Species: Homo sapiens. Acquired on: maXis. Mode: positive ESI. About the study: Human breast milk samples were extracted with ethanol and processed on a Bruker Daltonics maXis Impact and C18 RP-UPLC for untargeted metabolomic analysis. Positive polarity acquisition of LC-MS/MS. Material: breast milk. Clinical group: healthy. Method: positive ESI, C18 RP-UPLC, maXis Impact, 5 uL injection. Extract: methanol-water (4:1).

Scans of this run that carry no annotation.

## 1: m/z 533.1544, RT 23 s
97.027 / 46; 152.023 / 37;
161.028 / 44; 182.034 / 122;
191.039 / 403; 200.043 / 247;
242.054 / 44; 251.060 / 34;
261.027 / 70; 263.058 / 286;
264.064 / 38; 272.065 / 422;
273.064 / 34; 279.037 / 94;
281.072 / 247; 321.049 / 145;
323.079 / 42; 332.087 / 46;
344.086 / 148; 353.092 / 428;
362.095 / 999; 363.059 / 31;
363.097 / 74; 381.071 / 65

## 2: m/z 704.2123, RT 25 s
145.049 / 55; 163.060 / 153;
325.112 / 48; 353.090 / 52;
362.096 / 266; 365.105 / 999;
366.109 / 65

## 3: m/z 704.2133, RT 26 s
145.049 / 59; 163.060 / 142;
325.114 / 50; 353.092 / 58;
362.096 / 297; 365.105 / 999;
366.108 / 75

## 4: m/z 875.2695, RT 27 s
353.092 / 33; 362.097 / 999;
363.098 / 74; 533.154 / 111;
533.655 / 46

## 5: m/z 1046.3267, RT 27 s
163.059 / 51; 325.112 / 60;
343.123 / 47; 362.097 / 999;
363.098 / 66; 365.105 / 149;
533.154 / 418; 533.655 / 165;
534.156 / 79

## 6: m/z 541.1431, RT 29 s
97.033 / 137; 127.035 / 143;
163.059 / 129; 174.968 / 159;
234.987 / 199; 271.047 / 94;
276.008 / 96; 277.002 / 999;
278.003 / 203; 279.041 / 78;
280.051 / 158; 289.003 / 123;
295.009 / 213; 296.012 / 77;
301.002 / 112; 319.012 / 92;
320.006 / 88; 337.022 / 559;
339.021 / 112; 349.028 / 85;
361.023 / 92; 361.076 / 293;
370.094 / 136; 379.033 / 480;
380.024 / 87; 397.042 / 701;
398.041 / 83; 415.056 / 106

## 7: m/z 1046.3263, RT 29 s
163.059 / 61; 325.110 / 74;
343.125 / 48; 362.097 / 999;
363.099 / 77; 365.105 / 142;
533.153 / 438; 533.654 / 134;
534.157 / 52

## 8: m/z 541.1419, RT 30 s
85.027 / 87; 127.038 / 156;
145.051 / 131; 186.964 / 70;
188.967 / 66; 192.977 / 71;
198.967 / 109; 199.033 / 81;
216.978 / 161; 228.980 / 93;
234.988 / 241; 271.042 / 118;
276.014 / 89; 277.002 / 999;
278.005 / 141; 280.054 / 73;
289.002 / 310; 295.011 / 334;
319.007 / 85; 337.022 / 375;
338.026 / 157; 349.033 / 64;
362.095 / 72; 365.104 / 82;
379.036 / 156; 397.044 / 413;
398.050 / 103; 415.050 / 89

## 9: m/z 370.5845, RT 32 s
85.028 / 70; 150.968 / 96;
158.974 / 117; 160.972 / 61;
164.965 / 63; 170.973 / 61;
174.968 / 85; 176.983 / 168;
186.968 / 282; 188.976 / 88;
198.969 / 519; 204.984 / 76;
210.969 / 178; 212.980 / 99;
214.986 / 80; 216.978 / 402;
222.970 / 96; 228.976 / 127;
234.990 / 469; 240.979 / 87;
252.996 / 123; 261.035 / 75;
277.002 / 999; 278.002 / 106;
295.015 / 87; 319.011 / 63;
321.055 / 66; 336.031 / 63

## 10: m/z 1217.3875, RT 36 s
145.049 / 38; 163.061 / 107;
204.088 / 66; 325.116 / 122;
343.122 / 139; 351.076 / 32;
360.146 / 40; 362.096 / 999;
363.109 / 45; 364.093 / 73;
365.102 / 172; 366.115 / 39;
512.185 / 50; 533.155 / 895;
533.653 / 550; 534.161 / 199;
534.650 / 85; 704.216 / 117;
704.710 / 39; 876.293 / 90

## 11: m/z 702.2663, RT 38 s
145.049 / 139; 163.060 / 353;
164.064 / 31; 272.064 / 88;
281.071 / 100; 325.114 / 144;
344.083 / 32; 353.095 / 134;
362.097 / 999; 363.099 / 68;
365.105 / 128

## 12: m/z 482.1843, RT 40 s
115.093 / 57; 140.067 / 999;
140.141 / 69; 150.970 / 69;
168.960 / 77; 177.050 / 60;
182.030 / 107; 189.013 / 56;
191.043 / 138; 196.975 / 121;
205.995 / 72; 207.030 / 87;
209.017 / 74; 217.025 / 60;
224.987 / 140; 225.031 / 62;
242.963 / 59; 264.999 / 55;
268.959 / 87; 269.013 / 62;
271.018 / 59; 358.995 / 64;
365.105 / 92; 367.087 / 55;
441.093 / 62; 463.014 / 55

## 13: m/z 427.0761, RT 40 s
124.992 / 112; 131.015 / 66;
135.020 / 79; 145.050 / 73;
158.991 / 75; 161.010 / 115;
166.978 / 81; 170.995 / 264;
177.003 / 71; 182.034 / 284;
185.011 / 165; 187.012 / 65;
189.008 / 116; 195.018 / 186;
199.050 / 73; 201.006 / 194;
202.959 / 63; 203.022 / 95;
219.018 / 145; 237.030 / 147;
261.029 / 382; 279.039 / 999;
280.051 / 98; 291.038 / 75;
297.045 / 130; 307.045 / 73;
322.051 / 84; 362.090 / 110

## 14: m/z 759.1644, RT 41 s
261.026 / 152; 263.035 / 57;
279.037 / 438; 280.049 / 75;
298.056 / 74; 321.049 / 609;
322.051 / 84; 333.057 / 83;
357.991 / 62; 365.103 / 126;
366.104 / 62; 393.068 / 123;
417.049 / 380; 418.043 / 69;
419.042 / 302; 434.021 / 55;
435.056 / 325; 436.052 / 61;
437.059 / 84; 441.088 / 96;
483.100 / 999; 484.096 / 183;
485.095 / 73; 506.090 / 58;
508.933 / 60; 543.118 / 86;
603.146 / 486; 604.153 / 104

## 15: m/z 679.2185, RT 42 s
198.966 / 60; 234.982 / 31;
240.975 / 37; 252.997 / 31;
260.955 / 38; 262.048 / 36;
277.000 / 49; 337.019 / 33;
337.101 / 107; 338.101 / 32;
362.094 / 66; 365.105 / 999;
366.114 / 146; 372.038 / 33;
409.957 / 37; 521.243 / 33

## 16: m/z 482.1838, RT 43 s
140.066 / 999; 141.070 / 124;
149.021 / 76; 163.026 / 70;
189.017 / 70; 193.989 / 73;
204.978 / 74; 207.027 / 101;
219.022 / 117; 225.036 / 64;
232.027 / 75; 234.059 / 68;
243.023 / 71; 243.996 / 73;
245.993 / 101; 246.931 / 101;
247.049 / 75; 253.028 / 91;
261.029 / 163; 263.061 / 153;
279.037 / 221; 283.029 / 85;
294.215 / 77; 321.049 / 70;
331.049 / 66; 339.109 / 76;
365.149 / 68; 390.281 / 78

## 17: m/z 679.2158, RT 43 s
175.073 / 35; 185.042 / 42;
255.970 / 62; 266.026 / 54;
295.018 / 38; 332.093 / 54;
337.106 / 106; 338.238 / 32;
353.097 / 35; 355.987 / 37;
362.089 / 32; 365.107 / 999;
366.110 / 206; 367.107 / 80;
386.052 / 42; 391.085 / 33;
406.925 / 36; 413.173 / 34;
452.053 / 43; 491.913 / 36;
500.530 / 35; 524.722 / 47;
532.586 / 46

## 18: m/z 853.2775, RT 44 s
138.055 / 83; 147.068 / 56;
168.062 / 90; 186.074 / 108;
204.087 / 261; 339.002 / 81;
349.092 / 54; 363.089 / 63;
365.110 / 175; 366.104 / 97;
373.012 / 53; 385.031 / 66;
389.013 / 57; 430.106 / 66;
431.999 / 53; 435.125 / 88;
474.365 / 56; 487.023 / 59;
496.001 / 57; 497.069 / 50;
511.162 / 999; 512.170 / 184;
513.169 / 53; 521.080 / 46;
525.058 / 54; 552.897 / 58;
560.089 / 54; 698.549 / 50

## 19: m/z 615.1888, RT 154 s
279.092 / 34; 301.073 / 144;
302.075 / 46; 337.105 / 999;
338.107 / 157

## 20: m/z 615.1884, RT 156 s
301.074 / 127; 337.104 / 999;
338.107 / 206; 339.113 / 40;
461.851 / 31

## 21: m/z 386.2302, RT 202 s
115.084 / 41; 149.007 / 37;
153.116 / 53; 155.079 / 82;
162.115 / 40; 169.111 / 35;
169.130 / 100; 180.999 / 36;
196.144 / 50; 197.103 / 999;
198.108 / 100; 205.147 / 48;
206.968 / 32; 214.129 / 679;
215.132 / 61; 253.170 / 46;
268.175 / 96; 285.202 / 322;
286.204 / 82; 296.167 / 128;
311.186 / 38; 312.210 / 81;
313.198 / 344; 314.200 / 62;
352.250 / 38; 356.239 / 316;
357.251 / 58; 368.255 / 33

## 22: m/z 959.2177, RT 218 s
141.104 / 41; 143.121 / 59;
183.148 / 399; 211.142 / 260;
212.139 / 43; 256.180 / 41;
286.176 / 999; 287.182 / 252;
288.181 / 69; 365.180 / 41;
374.235 / 37; 401.241 / 37;
464.833 / 40; 548.323 / 44;
583.768 / 45; 729.414 / 49;
735.314 / 41; 787.868 / 78;
810.396 / 52; 835.361 / 48;
858.392 / 69; 858.647 / 41;
858.907 / 47; 859.146 / 37;
859.235 / 48; 859.691 / 48;
887.647 / 53; 895.433 / 45

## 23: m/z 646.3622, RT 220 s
115.087 / 148; 169.133 / 590;
171.150 / 509; 172.153 / 190;
183.151 / 130; 197.125 / 242;
199.114 / 209; 199.145 / 999;
209.093 / 155; 211.142 / 160;
217.138 / 151; 226.122 / 642;
227.102 / 458; 230.149 / 140;
248.160 / 182; 261.090 / 147;
294.182 / 134; 296.203 / 130;
338.208 / 131; 340.186 / 459;
409.280 / 192; 422.237 / 199;
423.222 / 140; 471.224 / 138;
572.276 / 144; 576.328 / 143;
617.018 / 164; 625.367 / 256

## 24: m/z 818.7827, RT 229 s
169.133 / 436; 171.149 / 601;
197.129 / 258; 198.126 / 286;
199.144 / 999; 200.143 / 84;
201.131 / 85; 211.145 / 261;
226.119 / 769; 226.153 / 155;
227.102 / 307; 283.129 / 189;
310.211 / 175; 312.226 / 269;
340.182 / 149; 409.278 / 193;
422.244 / 95; 452.215 / 124;
536.375 / 101; 649.348 / 147;
649.990 / 107; 650.351 / 131;
714.702 / 163; 715.038 / 129;
715.705 / 126; 740.428 / 126;
752.392 / 138; 752.730 / 94

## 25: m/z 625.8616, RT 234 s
151.009 / 39; 170.063 / 34;
189.966 / 47; 233.130 / 53;
234.136 / 36; 243.154 / 36;
325.203 / 41; 354.177 / 99;
355.168 / 37; 394.830 / 34;
394.980 / 48; 413.969 / 56;
414.974 / 39; 415.967 / 51;
419.481 / 40; 453.253 / 47;
456.970 / 38; 477.982 / 46;
479.001 / 54; 531.143 / 35;
540.013 / 71; 541.023 / 46;
541.997 / 80; 559.023 / 50;
588.834 / 35; 622.034 / 176;
623.030 / 999; 624.030 / 179

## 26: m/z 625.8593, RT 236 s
162.028 / 66; 173.889 / 44;
243.938 / 67; 244.129 / 43;
250.871 / 40; 261.126 / 40;
290.929 / 49; 311.964 / 42;
351.955 / 64; 371.715 / 44;
378.262 / 42; 394.974 / 41;
395.965 / 74; 400.932 / 40;
423.991 / 46; 435.013 / 39;
454.230 / 40; 457.980 / 56;
480.010 / 39; 486.919 / 46;
514.045 / 42; 540.000 / 69;
541.006 / 197; 542.014 / 50;
559.018 / 64; 622.034 / 258;
623.033 / 999; 624.037 / 268

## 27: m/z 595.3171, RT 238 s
120.079 / 261; 129.101 / 367;
147.114 / 193; 167.119 / 167;
169.130 / 155; 185.093 / 292;
197.127 / 313; 197.164 / 184;
198.123 / 285; 217.135 / 461;
226.118 / 999; 226.153 / 169;
227.123 / 233; 243.146 / 273;
244.167 / 716; 245.168 / 191;
268.126 / 230; 296.175 / 338;
311.213 / 172; 339.197 / 188;
426.232 / 169; 444.243 / 392;
484.788 / 230; 507.224 / 412;
508.226 / 157; 574.829 / 247;
582.366 / 268; 583.362 / 159

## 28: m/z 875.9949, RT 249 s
115.088 / 90; 169.139 / 138;
183.145 / 99; 197.130 / 170;
198.121 / 83; 200.139 / 999;
211.141 / 168; 226.116 / 239;
227.100 / 85; 228.134 / 422;
268.165 / 95; 282.183 / 97;
341.228 / 267; 346.210 / 116;
382.244 / 95; 410.249 / 207;
411.227 / 87; 480.316 / 102;
492.281 / 85; 509.809 / 87;
523.322 / 110; 558.847 / 105;
578.330 / 210; 677.400 / 125;
750.456 / 125; 757.740 / 186;
776.467 / 156; 809.365 / 84

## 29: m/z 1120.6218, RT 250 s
169.131 / 419; 199.181 / 550;
211.142 / 491; 227.176 / 583;
230.114 / 348; 298.174 / 591;
341.220 / 380; 408.223 / 361;
415.256 / 555; 426.236 / 788;
448.226 / 322; 470.267 / 404;
572.330 / 413; 598.318 / 794;
711.412 / 364; 729.409 / 585;
740.371 / 325; 784.954 / 329;
785.452 / 611; 785.939 / 385;
814.970 / 321; 824.493 / 536;
862.478 / 999; 863.478 / 657;
895.984 / 477; 896.489 / 437;
933.515 / 404; 1120.633 / 453

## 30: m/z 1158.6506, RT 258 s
197.127 / 251; 199.181 / 665;
211.144 / 274; 227.176 / 999;
280.165 / 195; 298.175 / 258;
340.254 / 229; 415.257 / 350;
426.236 / 332; 448.228 / 340;
485.243 / 236; 572.330 / 242;
572.824 / 218; 666.363 / 240;
711.407 / 257; 784.945 / 398;
785.447 / 368; 807.461 / 205;
814.962 / 199; 824.485 / 233;
862.479 / 527; 870.997 / 260;
937.573 / 194; 952.530 / 214;
953.034 / 442; 1143.653 / 799;
1144.655 / 564; 1158.647 / 459

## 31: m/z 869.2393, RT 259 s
136.075 / 554; 169.137 / 371;
183.149 / 607; 197.128 / 755;
199.179 / 895; 205.117 / 986;
211.143 / 703; 227.175 / 961;
230.114 / 484; 252.109 / 639;
280.165 / 999; 282.180 / 551;
298.178 / 474; 334.186 / 319;
365.207 / 671; 448.228 / 438;
464.220 / 400; 485.237 / 475;
572.332 / 384; 572.826 / 494;
598.330 / 432; 658.367 / 297;
691.344 / 468; 711.405 / 436;
712.393 / 345; 729.406 / 504;
740.370 / 338; 862.472 / 575

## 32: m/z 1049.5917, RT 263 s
119.079 / 458; 169.133 / 787;
183.151 / 365; 197.131 / 829;
205.118 / 480; 211.142 / 347;
252.106 / 395; 280.166 / 999;
282.182 / 436; 298.177 / 774;
361.716 / 351; 415.260 / 308;
418.254 / 341; 426.234 / 761;
427.234 / 327; 448.230 / 357;
474.804 / 360; 475.300 / 395;
572.326 / 949; 572.830 / 490;
652.397 / 397; 716.911 / 346;
717.414 / 395; 722.429 / 512;
729.408 / 582; 835.509 / 337;
862.485 / 639; 933.513 / 391

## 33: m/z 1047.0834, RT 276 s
136.074 / 256; 169.132 / 292;
172.094 / 317; 183.147 / 199;
197.130 / 330; 235.143 / 999;
252.110 / 270; 263.137 / 729;
280.166 / 479; 325.191 / 383;
386.230 / 219; 396.223 / 197;
408.227 / 180; 426.235 / 270;
442.762 / 265; 509.312 / 243;
572.330 / 305; 572.826 / 443;
622.399 / 221; 658.357 / 330;
666.357 / 225; 685.375 / 228;
691.361 / 194; 771.440 / 357;
784.944 / 204; 862.480 / 370;
863.473 / 216; 884.518 / 191

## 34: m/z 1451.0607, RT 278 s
164.107 / 159; 183.146 / 74;
200.127 / 89; 277.191 / 845;
278.196 / 206; 285.212 / 64;
295.201 / 80; 305.187 / 999;
306.189 / 271; 313.210 / 110;
341.208 / 103; 402.236 / 98;
453.249 / 90; 515.319 / 571;
516.324 / 112; 552.309 / 60;
862.479 / 124; 1361.781 / 65;
1436.802 / 77; 1437.051 / 284;
1437.310 / 533; 1437.556 / 731;
1437.803 / 487; 1438.068 / 409;
1438.307 / 146; 1438.566 / 98;
1438.820 / 103; 1446.581 / 61

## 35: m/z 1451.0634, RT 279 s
164.107 / 227; 183.151 / 150;
214.142 / 75; 226.122 / 79;
252.109 / 96; 277.191 / 852;
278.193 / 234; 291.170 / 83;
305.185 / 999; 306.189 / 234;
325.178 / 75; 354.176 / 100;
416.264 / 90; 433.274 / 72;
453.244 / 152; 487.327 / 102;
515.323 / 440; 516.329 / 127;
552.314 / 79; 862.476 / 143;
1066.609 / 72; 1437.067 / 220;
1437.286 / 190; 1437.554 / 422;
1437.809 / 432; 1438.068 / 274;
1438.295 / 334; 1438.586 / 139

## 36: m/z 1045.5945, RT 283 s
169.098 / 579; 183.149 / 440;
197.125 / 276; 199.142 / 210;
211.142 / 646; 217.132 / 337;
226.118 / 999; 268.167 / 528;
282.183 / 299; 297.156 / 251;
310.211 / 228; 340.161 / 396;
340.185 / 259; 354.177 / 328;
367.235 / 407; 410.242 / 693;
453.244 / 302; 473.239 / 273;
480.319 / 221; 523.320 / 290;
566.333 / 269; 575.821 / 225;
584.802 / 218; 776.457 / 211;
829.989 / 259; 830.480 / 310;
883.496 / 259; 889.542 / 297

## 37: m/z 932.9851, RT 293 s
115.088 / 205; 136.080 / 290;
169.101 / 244; 183.150 / 342;
198.121 / 390; 211.142 / 595;
212.148 / 227; 217.131 / 206;
226.119 / 999; 244.163 / 147;
245.131 / 286; 268.161 / 214;
312.164 / 236; 318.143 / 349;
340.161 / 383; 410.240 / 391;
453.247 / 482; 473.237 / 234;
549.333 / 162; 550.300 / 227;
565.303 / 155; 566.328 / 341;
572.293 / 191; 584.307 / 440;
584.804 / 365; 682.865 / 166;
776.472 / 156; 922.531 / 188

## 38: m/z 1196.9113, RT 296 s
132.078 / 132; 169.128 / 114;
183.149 / 129; 197.129 / 90;
204.093 / 107; 226.121 / 812;
229.125 / 110; 230.114 / 103;
248.122 / 156; 312.189 / 91;
328.153 / 118; 345.174 / 999;
346.177 / 386; 408.197 / 106;
436.257 / 248; 437.263 / 129;
453.246 / 114; 555.322 / 230;
566.320 / 175; 572.355 / 96;
579.296 / 124; 780.416 / 235;
781.418 / 169; 781.458 / 110;
899.128 / 91; 944.747 / 96;
1035.544 / 91; 1158.100 / 92

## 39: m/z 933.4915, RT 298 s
110.073 / 338; 110.095 / 112;
115.084 / 111; 120.079 / 203;
181.096 / 202; 183.151 / 368;
197.128 / 127; 198.123 / 276;
211.146 / 193; 214.154 / 145;
217.130 / 118; 226.118 / 999;
231.125 / 113; 233.123 / 158;
260.102 / 152; 280.165 / 120;
309.156 / 139; 323.173 / 124;
324.227 / 176; 325.228 / 132;
396.228 / 122; 413.739 / 107;
436.251 / 164; 640.348 / 149;
640.383 / 118; 697.357 / 173;
716.920 / 117; 868.445 / 123

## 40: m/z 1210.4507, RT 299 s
129.101 / 130; 159.093 / 105;
183.148 / 320; 211.141 / 264;
213.119 / 150; 215.140 / 122;
226.118 / 999; 227.122 / 140;
227.176 / 146; 323.172 / 266;
324.226 / 153; 340.160 / 103;
341.183 / 347; 366.140 / 120;
408.224 / 96; 410.239 / 161;
436.253 / 301; 437.244 / 99;
470.244 / 109; 511.286 / 334;
566.331 / 143; 598.297 / 220;
624.383 / 118; 687.383 / 144;
698.385 / 103; 788.432 / 110;
905.494 / 117; 1059.649 / 105

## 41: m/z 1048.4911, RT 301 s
115.088 / 143; 183.149 / 677;
198.123 / 172; 211.144 / 534;
226.119 / 999; 227.122 / 153;
252.106 / 124; 280.170 / 138;
323.170 / 322; 327.165 / 308;
339.202 / 135; 354.176 / 345;
408.259 / 125; 436.257 / 289;
438.302 / 134; 453.246 / 143;
470.243 / 151; 511.288 / 238;
598.305 / 215; 624.367 / 226;
663.414 / 123; 697.372 / 259;
735.920 / 128; 856.497 / 135;
862.472 / 155; 863.478 / 132;
905.483 / 127; 946.543 / 154

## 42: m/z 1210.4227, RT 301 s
115.086 / 182; 183.150 / 575;
198.121 / 285; 211.143 / 662;
213.124 / 483; 226.118 / 999;
227.122 / 152; 282.176 / 270;
309.153 / 211; 323.174 / 348;
327.165 / 320; 340.165 / 153;
342.185 / 200; 354.178 / 302;
436.255 / 563; 453.242 / 227;
470.235 / 244; 480.312 / 163;
511.289 / 353; 512.291 / 203;
598.299 / 170; 624.373 / 401;
721.432 / 166; 862.463 / 230;
863.480 / 154; 946.531 / 231;
1059.625 / 183; 1143.645 / 169

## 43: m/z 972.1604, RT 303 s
101.068 / 84; 115.086 / 117;
183.149 / 446; 211.143 / 265;
217.135 / 82; 226.118 / 999;
226.154 / 114; 227.117 / 101;
245.126 / 115; 252.107 / 139;
268.167 / 115; 309.156 / 105;
323.171 / 220; 325.186 / 112;
339.198 / 139; 341.182 / 89;
342.184 / 112; 354.173 / 125;
408.265 / 95; 436.251 / 195;
440.244 / 92; 448.234 / 93;
453.242 / 173; 511.294 / 175;
572.320 / 92; 598.306 / 87;
604.344 / 84; 624.366 / 193

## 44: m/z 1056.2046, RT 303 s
115.086 / 183; 183.148 / 567;
197.127 / 186; 198.122 / 262;
204.086 / 165; 211.143 / 502;
217.133 / 167; 226.117 / 999;
226.153 / 178; 227.122 / 117;
268.164 / 135; 323.176 / 163;
327.169 / 187; 339.206 / 112;
340.169 / 118; 354.180 / 148;
436.257 / 307; 440.249 / 116;
453.237 / 153; 511.285 / 110;
533.313 / 136; 578.332 / 125;
598.299 / 132; 624.375 / 171;
677.387 / 141; 697.368 / 109;
862.476 / 136; 905.480 / 117

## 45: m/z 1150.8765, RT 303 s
129.069 / 113; 168.065 / 141;
183.147 / 327; 205.116 / 108;
211.143 / 298; 226.119 / 999;
227.119 / 127; 245.130 / 211;
252.106 / 107; 261.123 / 189;
268.167 / 230; 298.177 / 111;
323.167 / 163; 339.205 / 169;
340.162 / 160; 354.175 / 122;
367.238 / 107; 388.162 / 122;
421.285 / 151; 436.256 / 298;
437.252 / 126; 473.241 / 110;
511.283 / 154; 624.373 / 254;
677.415 / 120; 697.378 / 123;
721.412 / 146; 1059.626 / 130

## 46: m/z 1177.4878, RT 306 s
115.086 / 89; 183.150 / 203;
197.126 / 113; 198.125 / 148;
211.145 / 275; 226.119 / 999;
245.130 / 90; 309.153 / 94;
323.170 / 216; 327.167 / 146;
339.201 / 90; 341.183 / 630;
342.188 / 177; 388.168 / 86;
436.254 / 476; 511.285 / 250;
533.308 / 122; 566.320 / 92;
598.296 / 161; 624.369 / 209;
640.368 / 103; 697.365 / 145;
887.477 / 109; 905.489 / 109;
906.491 / 116; 946.531 / 113;
1059.620 / 191; 1060.617 / 135

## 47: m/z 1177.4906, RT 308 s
101.070 / 86; 115.085 / 91;
183.148 / 258; 198.124 / 99;
211.145 / 255; 226.119 / 999;
226.154 / 112; 227.120 / 105;
323.172 / 189; 325.196 / 86;
341.182 / 342; 342.186 / 108;
354.173 / 118; 436.255 / 269;
452.288 / 114; 470.246 / 142;
511.288 / 138; 598.299 / 110;
624.369 / 146; 640.387 / 93;
697.375 / 120; 788.414 / 93;
887.477 / 112; 905.483 / 107;
906.484 / 84; 946.532 / 97;
1059.620 / 89; 1060.623 / 122

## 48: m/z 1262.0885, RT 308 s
169.135 / 172; 183.148 / 338;
198.121 / 149; 211.142 / 203;
226.118 / 999; 268.165 / 178;
282.176 / 164; 286.138 / 133;
327.167 / 143; 341.179 / 503;
342.181 / 193; 367.230 / 116;
381.211 / 115; 408.260 / 137;
410.246 / 192; 436.254 / 364;
440.247 / 133; 511.288 / 366;
566.323 / 130; 578.297 / 112;
598.301 / 204; 624.368 / 147;
687.386 / 156; 721.429 / 124;
906.490 / 116; 1059.609 / 191;
1245.648 / 130; 1246.647 / 109

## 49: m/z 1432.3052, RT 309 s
183.151 / 402; 198.125 / 181;
211.142 / 173; 226.118 / 999;
227.115 / 119; 228.129 / 122;
245.131 / 118; 316.201 / 119;
323.167 / 169; 327.163 / 183;
382.232 / 116; 410.240 / 145;
436.255 / 381; 440.256 / 158;
443.306 / 122; 452.319 / 125;
470.240 / 175; 511.283 / 186;
552.312 / 140; 578.299 / 122;
599.311 / 155; 620.325 / 143;
624.374 / 298; 626.364 / 116;
650.385 / 125; 863.495 / 113;
946.528 / 132; 1143.652 / 186

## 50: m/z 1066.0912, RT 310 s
129.101 / 160; 183.151 / 387;
197.129 / 170; 198.125 / 142;
211.143 / 333; 212.141 / 155;
226.119 / 999; 226.150 / 138;
309.155 / 171; 323.173 / 198;
327.166 / 299; 334.189 / 138;
354.175 / 215; 408.262 / 138;
426.240 / 144; 436.252 / 363;
448.229 / 174; 453.241 / 268;
470.253 / 140; 484.793 / 141;
533.314 / 166; 598.302 / 181;
624.373 / 222; 640.377 / 218;
697.358 / 137; 729.407 / 156;
946.536 / 168; 1059.618 / 142

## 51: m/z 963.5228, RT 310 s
115.085 / 236; 129.102 / 122;
169.095 / 142; 169.134 / 250;
183.148 / 483; 197.128 / 122;
198.122 / 157; 199.143 / 99;
209.092 / 112; 211.145 / 381;
217.133 / 171; 226.118 / 999;
226.156 / 130; 227.116 / 143;
245.129 / 116; 282.183 / 108;
323.171 / 173; 339.201 / 109;
354.179 / 216; 410.239 / 125;
436.256 / 253; 453.247 / 193;
473.235 / 106; 478.270 / 103;
533.306 / 103; 598.308 / 117;
624.370 / 112; 862.472 / 105
